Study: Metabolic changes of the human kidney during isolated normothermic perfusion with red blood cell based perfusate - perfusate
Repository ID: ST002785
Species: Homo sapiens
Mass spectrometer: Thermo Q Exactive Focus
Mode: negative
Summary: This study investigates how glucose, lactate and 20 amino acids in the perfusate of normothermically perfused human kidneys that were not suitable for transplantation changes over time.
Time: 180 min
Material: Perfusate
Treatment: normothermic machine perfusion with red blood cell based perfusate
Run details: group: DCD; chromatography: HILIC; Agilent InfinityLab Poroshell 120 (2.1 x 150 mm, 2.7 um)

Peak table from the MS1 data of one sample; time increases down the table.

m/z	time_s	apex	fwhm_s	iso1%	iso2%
444.176	661	9.6e4	8	-	-
316.540	661	7.4e4	10	-	-
196.885	661	6.7e4	5	-	-
282.961	661	5.6e4	6	-	-
270.868	661	4.2e4	5	-	-
179.073	661	4.1e4	9	-	-
505.100	662	6.1e4	6	44	-
302.005	662	3.4e4	11	-	-
175.937	662	3.2e4	5	-	-
155.081	662	3.1e4	6	-	-
119.000	662	4.9e4	11	-	-
175.994	662	4.6e4	9	-	-
156.087	662	1.6e5	8	-	-
147.049	662	1.5e5	11	14	-
155.078	662	1.3e5	10	-	-
112.098	662	6.9e4	6	-	-
202.035	662	6.6e4	13	-	-
202.072	662	4.6e4	11	-	-
138.074	662	4.2e4	9	-	-
115.040	663	1.9e5	47	-	-
173.499	663	1.9e5	11	22	-
174.497	663	1.0e5	10	-	-
391.045	663	9.3e4	6	-	-
433.131	663	5.2e4	5	-	-
317.539	663	4.4e4	10	-	-
405.027	663	3.8e4	5	-	-
239.094	663	3.6e4	6	-	-
319.008	663	3.0e4	12	-	-
393.662	663	5.7e4	10	-	-
123.027	663	5.0e4	51	-	-
173.081	663	1.8e5	14	10	-
132.030	663	1.1e5	40	-	-
159.095	663	5.5e4	9	-	-
139.080	664	8.2e4	13	-	-
445.968	664	4.7e4	8	-	-
678.038	665	9.3e4	5	-	-
140.986	665	5.1e4	2	-	-
122.033	665	3.5e4	8	-	-
201.025	665	1.2e5	10	-	-
291.213	665	5.9e4	2	-	-
661.062	665	5.5e4	4	-	-
446.965	665	4.4e4	7	-	-
677.038	666	1.1e5	6	-	-
98.956	666	1.1e5	14	-	-
444.970	666	7.9e4	8	-	-
338.016	666	7.5e4	6	34	-
288.083	666	4.4e4	41	-	-
339.014	666	4.1e4	6	-	-
663.058	666	3.6e4	4	-	-
679.035	666	6.0e4	5	36	-
601.139	666	3.4e4	5	-	-
88.012	666	4.0e4	23	-	-
88.040	667	2.4e5	1	-	-
335.035	667	7.4e4	7	-	-
316.052	667	1.1e5	7	22	-
600.138	667	6.8e4	7	-	-
291.218	667	6.2e4	7	-	-
98.967	667	5.6e4	38	-	-
299.565	667	4.5e4	6	-	-
157.523	667	3.9e4	5	-	-
300.065	667	3.4e4	4	-	-
157.025	667	6.0e4	6	-	-
411.019	668	7.3e4	6	26	-
159.114	668	5.3e4	14	-	-
662.061	668	3.7e4	6	-	-
159.066	668	9.4e4	14	-	-
122.032	668	4.5e4	3	-	-
644.091	668	4.4e4	7	-	-
140.986	668	4.1e4	3	-	-
583.173	668	4.1e4	9	-	-
369.059	668	5.1e4	13	-	-
72.993	668	2.8e4	23	-	-
321.041	669	1.8e5	8	-	-
487.128	669	7.4e4	8	-	-
203.103	669	5.2e4	15	-	-
187.072	669	4.0e4	31	-	-
464.584	669	3.3e4	3	-	-
643.088	669	1.2e5	7	-	-
486.061	669	5.6e4	6	59	-
329.192	669	5.0e4	6	-	-
159.939	669	4.9e4	15	-	-
476.083	669	3.9e4	10	-	-
125.900	669	3.6e4	9	-	-
134.054	669	3.1e4	16	-	-
96.986	669	3.0e4	3	-	-
384.045	670	2.0e5	11	-	-
308.054	670	9.3e4	10	-	-
646.255	670	5.0e4	9	-	-
166.509	670	4.9e4	10	-	-
119.000	670	4.9e4	11	-	-
321.542	670	4.4e4	9	-	-
434.072	670	3.5e4	12	-	-
465.995	670	5.2e4	15	-	-
122.032	670	4.5e4	3	-	-
92.034	670	1.7e5	146	-	-
161.045	671	2.1e5	16	-	-
115.004	671	6.3e4	17	-	-
244.001	671	4.0e4	13	-	-
249.098	671	2.9e4	40	-	-
421.041	671	1.9e5	17	-	-
233.078	671	3.2e4	14	-	-
681.046	671	2.9e4	9	-	-
140.986	671	5.4e4	3	-	-
411.033	671	4.1e4	10	-	-
165.515	671	3.7e4	9	-	-
96.986	671	2.9e4	3	-	-
504.994	672	5.0e4	13	-	-
291.220	672	5.8e4	2	-	-
358.144	672	4.8e4	3	-	-
165.509	672	3.2e4	7	-	-
118.023	672	2.9e4	15	-	-
164.510	673	1.0e5	14	-	-
88.040	673	1.8e5	3	-	-
423.038	673	6.0e4	17	-	-
687.139	673	5.6e4	10	-	-
169.976	673	5.2e4	11	-	-
377.024	673	5.0e4	9	-	-
212.005	673	4.2e4	13	-	-
331.528	673	3.0e4	10	-	-
217.003	674	1.4e5	17	-	-
472.573	674	1.3e5	8	37	-
494.550	674	8.5e4	6	34	-
337.019	674	6.9e4	14	-	-
340.020	674	5.3e4	9	-	-
168.006	674	4.4e4	12	-	-
160.935	674	3.2e4	13	-	-
721.065	674	1.3e5	9	27	-
425.016	674	8.9e4	11	-	-
359.107	674	7.8e4	34	-	-
391.056	674	5.9e4	15	-	-
77.298	674	4.2e4	11	-	-
343.065	674	4.0e4	4	-	-
515.031	674	3.3e4	12	-	-
165.009	674	1.2e5	12	-	-
291.214	674	7.5e4	6	-	-
119.069	674	5.0e4	2	-	-
505.039	674	3.6e4	7	-	-
308.552	674	3.4e4	13	-	-
989.093	674	3.2e4	7	-	-
494.049	675	1.7e5	9	-	-
247.093	675	1.4e5	17	-	-
311.018	675	6.6e4	6	-	-
637.590	675	4.8e4	4	-	-
366.985	675	4.5e4	9	-	-
273.073	675	1.2e5	13	-	-
334.026	675	8.7e4	13	-	-
160.061	675	6.8e4	17	-	-
122.032	675	5.1e4	5	-	-
393.043	675	4.8e4	11	-	-
144.030	675	3.1e4	17	-	-
131.035	675	1.8e5	10	-	-
946.144	675	3.8e4	11	-	-
119.071	676	3.9e4	6	-	-
329.184	676	3.2e4	3	-	-
291.211	676	3.0e4	3	-	-
290.951	676	6.5e4	6	-	-
92.974	676	4.7e4	14	-	-
386.039	676	4.1e4	8	-	-
638.095	677	5.3e4	12	-	-
119.000	677	5.3e4	4	-	-
130.948	677	1.5e5	20	-	-
416.095	678	4.8e4	8	-	-
88.040	678	1.7e5	2	-	-
122.024	678	3.9e4	33	-	-
288.205	679	2.9e4	4	-	-
187.024	680	4.4e4	18	-	-
185.989	680	4.0e4	14	-	-
96.986	680	4.3e4	5	-	-
418.031	681	8.6e4	11	-	-
228.876	681	4.3e4	21	-	-
140.917	681	2.2e5	15	-	-
245.015	681	5.5e4	29	-	-
388.999	681	5.2e4	10	-	-
125.900	681	4.0e4	10	-	-
135.895	681	3.2e4	20	-	-
122.032	682	3.8e4	6	-	-
186.985	682	7.6e4	15	-	-
387.997	683	2.6e5	12	-	-
122.907	683	1.3e5	15	-	-
175.036	683	8.9e4	12	-	-
125.900	683	4.5e4	8	-	-
145.077	683	4.4e4	46	-	-
420.027	683	3.3e4	11	-	-
461.980	683	1.2e5	11	-	-
463.978	683	1.2e5	11	-	-
143.915	683	4.6e4	17	-	-
96.986	683	3.4e4	3	-	-
226.072	683	4.4e4	8	-	-
171.006	683	4.1e4	13	-	-
310.054	684	3.7e4	12	-	-
308.060	684	3.6e4	16	-	-
126.056	684	6.4e4	14	-	-
237.894	684	2.8e4	25	-	-
564.186	684	1.3e5	12	28	-
270.003	684	6.7e4	23	-	-
159.077	684	6.7e4	6	-	-
271.065	684	5.3e4	12	-	-
167.011	684	3.4e4	11	-	-
205.071	685	8.8e4	30	-	-
198.077	685	3.1e4	7	-	-
181.009	685	2.9e4	20	-	-
100.985	685	7.2e4	19	-	-
370.061	685	5.0e4	17	-	-
364.055	685	4.5e4	27	-	-
122.032	685	3.8e4	2	-	-
176.949	685	3.4e4	16	-	-
180.066	685	3.3e4	18	-	-
244.961	685	3.2e4	32	-	-
144.066	685	3.0e4	11	-	-
161.072	685	2.9e4	27	-	-
88.040	685	1.3e5	15	-	-
136.991	685	5.3e4	54	-	-
76.970	685	4.9e4	33	-	-
202.945	685	4.6e4	14	-	-
96.986	685	3.6e4	2	-	-
644.188	685	3.4e4	20	49	-
555.153	686	9.3e4	21	-	-
232.979	686	5.0e4	21	-	-
615.174	686	4.7e4	21	41	-
331.114	686	4.7e4	10	-	-
349.074	686	3.6e4	16	-	-
147.946	686	3.4e4	22	-	-
168.050	686	1.0e5	75	-	-
247.990	686	7.4e4	9	-	-
142.979	686	7.4e4	17	-	-
166.014	686	4.0e4	20	-	-
172.958	687	2.1e5	21	-	-
461.077	687	4.5e4	19	-	-
235.896	687	3.3e4	10	-	-
163.025	687	2.8e5	22	6	-
190.035	687	1.0e5	13	-	-
157.005	687	6.7e4	195	-	-
436.059	687	3.4e4	21	-	-
167.057	687	1.2e5	73	-	-
159.030	687	4.9e4	19	-	-
173.072	687	4.8e4	32	-	-
235.953	687	4.0e4	9	-	-
96.986	688	2.9e4	2	-	-
96.976	688	1.0e5	30	-	-
110.985	688	7.9e4	18	-	-
151.026	688	4.2e4	15	-	-
78.959	688	1.5e5	3	-	-
196.976	689	2.7e5	11	-	-
349.098	689	8.5e4	59	-	-
228.004	689	4.4e4	23	-	-
159.077	689	4.3e4	6	-	-
144.975	689	3.0e4	21	-	-
348.103	689	1.5e5	61	-	-
303.083	689	4.3e4	9	-	-
191.056	690	1.1e5	17	-	-
202.035	690	1.0e5	16	-	-
95.980	690	9.2e4	32	-	-
194.915	690	6.9e4	12	-	-
210.991	690	5.2e4	17	-	-
225.008	690	3.6e4	13	-	-
271.093	690	1.9e5	8	16	-
576.189	690	6.2e4	8	29	-
463.011	690	3.6e4	7	-	-
158.993	690	1.4e5	12	-	-
311.086	690	1.0e5	8	-	-
189.088	690	6.2e4	9	-	-
403.076	690	3.4e4	10	-	-
427.007	691	3.3e4	11	-	-
389.029	691	5.0e4	7	-	-
159.077	691	4.0e4	5	-	-
229.001	692	3.3e4	22	-	-
159.965	693	3.9e4	6	-	-
290.088	693	2.1e5	9	-	-
252.924	693	3.7e4	6	-	-
142.996	693	7.3e4	24	-	-
140.986	693	5.5e4	24	-	-
284.919	693	5.3e4	9	-	-
272.883	693	4.1e4	6	-	-
96.986	693	3.2e4	8	-	-
390.063	693	3.2e4	6	-	-
175.024	694	1.9e5	7	-	-
162.041	694	9.2e4	10	-	-
168.980	694	6.1e4	32	-	-
192.911	694	6.0e4	9	-	-
306.083	694	3.8e4	8	-	-
122.032	694	3.8e4	4	-	-
216.928	694	3.7e4	6	-	-
157.014	694	3.3e4	6	-	-
98.972	694	2.1e5	19	-	-
178.972	694	1.6e5	9	-	-
176.935	694	9.3e4	5	-	-
455.081	694	8.5e4	8	-	-
254.913	694	8.0e4	5	-	-
371.085	694	7.0e4	7	-	-
386.049	694	5.9e4	7	-	-
246.950	694	5.9e4	7	-	-
189.004	694	4.6e4	14	-	-
125.900	694	3.8e4	8	-	-
98.974	694	3.8e4	10	-	-
218.030	694	3.2e4	8	-	-
389.060	694	2.7e5	6	-	-
195.905	694	2.0e5	9	-	-
204.015	694	6.3e4	4	-	-
154.014	694	3.7e4	22	-	-
370.053	694	3.0e4	7	-	-
274.872	695	1.1e5	4	-	-
167.983	695	7.9e4	30	-	-
258.877	695	6.2e4	4	-	-
203.916	695	5.0e4	4	-	-
210.910	695	4.1e4	11	-	-
203.019	695	4.0e4	5	-	-
232.998	695	3.3e4	10	-	-
181.900	695	7.5e4	5	-	-
178.951	695	7.1e4	5	-	-
238.918	695	5.0e4	3	-	-
288.949	695	5.0e4	3	-	-
178.905	695	3.1e4	4	-	-
197.895	696	8.9e4	4	-	-
161.009	696	2.8e4	7	-	-
389.050	696	9.9e4	1	-	-
172.977	696	2.8e4	3	-	-
234.933	696	1.5e5	2	-	-
314.899	696	1.2e5	4	-	-
314.889	696	1.1e5	3	-	-
386.039	696	7.9e4	3	-	-
252.943	696	3.7e4	3	-	-
194.937	696	3.2e4	3	-	-
209.030	696	3.1e4	4	-	-
159.077	696	2.8e4	2	-	-
185.154	697	3.2e4	20	-	-
175.019	697	2.0e5	2	-	-
125.900	697	4.3e4	4	-	-
158.961	697	3.9e4	5	-	-
170.970	697	3.6e4	4	-	-
256.871	697	3.1e4	2	-	-
78.957	698	2.8e5	1	-	-
294.915	698	8.6e4	5	-	-
350.049	698	3.7e4	8	-	-
122.022	698	3.1e4	25	-	-
143.970	698	2.9e4	12	-	-
292.926	699	6.3e4	3	-	-
270.908	700	1.6e5	6	-	-
124.040	700	7.0e4	102	-	-
201.025	700	1.9e5	5	-	-
89.991	700	9.2e4	3	-	-
378.912	700	9.1e4	2	-	-
504.993	700	8.6e4	4	-	-
315.253	700	5.5e4	3	-	-
217.002	700	1.3e5	4	-	-
289.075	701	2.3e5	14	-	-
450.845	701	1.4e5	8	-	-
118.998	701	8.2e4	6	-	-
212.912	701	1.5e5	6	-	-
260.077	701	1.6e5	3	-	-
161.046	701	9.7e4	2	-	-
314.890	701	8.5e4	3	-	-
445.034	702	2.6e5	14	-	-
534.070	702	1.4e5	4	-	-
276.879	702	9.9e4	5	-	-
256.871	702	9.2e4	3	-	-
639.006	702	2.5e5	14	-	-
176.654	702	1.5e5	2	-	-
446.026	702	1.3e5	4	-	-
624.859	702	1.7e5	10	-	-
802.798	702	1.1e5	6	-	-
348.105	702	9.1e4	3	-	-
467.047	703	2.4e5	11	-	-
820.372	703	2.3e5	2	-	-
643.325	703	1.3e5	2	-	-
350.049	703	1.3e5	2	-	-
202.987	703	2.1e5	4	-	-
534.870	703	1.8e5	11	-	-
640.002	703	1.5e5	4	-	-
564.834	703	9.8e4	5	-	-
724.826	703	2.2e5	6	-	-
93.981	703	1.2e5	12	-	-
568.839	704	2.2e5	2	-	-
348.865	704	1.5e5	5	-	-
467.860	704	1.4e5	4	-	-
626.838	704	2.5e5	8	-	-
554.843	704	2.3e5	7	51	-
819.871	704	1.9e5	11	-	-
149.009	704	1.8e5	8	-	-
731.305	704	1.3e5	2	-	-
713.836	705	2.6e5	10	-	-
537.869	705	1.1e5	3	-	-
79.966	705	8.6e4	5	-	-
465.357	705	1.4e5	2	-	-
615.367	705	1.9e5	7	-	-
751.834	705	1.4e5	2	-	-
70.419	705	1.2e5	13	-	-
727.791	705	9.2e4	5	-	-
173.282	706	2.1e5	7	-	-
801.815	706	2.1e5	10	-	-
466.863	706	2.7e5	8	56	-
133.014	706	2.7e5	19	-	-
388.876	706	1.4e5	9	-	-
117.019	706	8.5e4	3	-	-
177.964	706	2.1e5	10	-	-
731.891	706	1.8e5	7	73	-
202.987	707	2.3e5	2	-	-
935.891	707	1.7e5	11	-	-
908.349	707	1.6e5	2	-	-
890.777	707	1.3e5	4	-	-
642.824	707	1.2e5	3	-	-
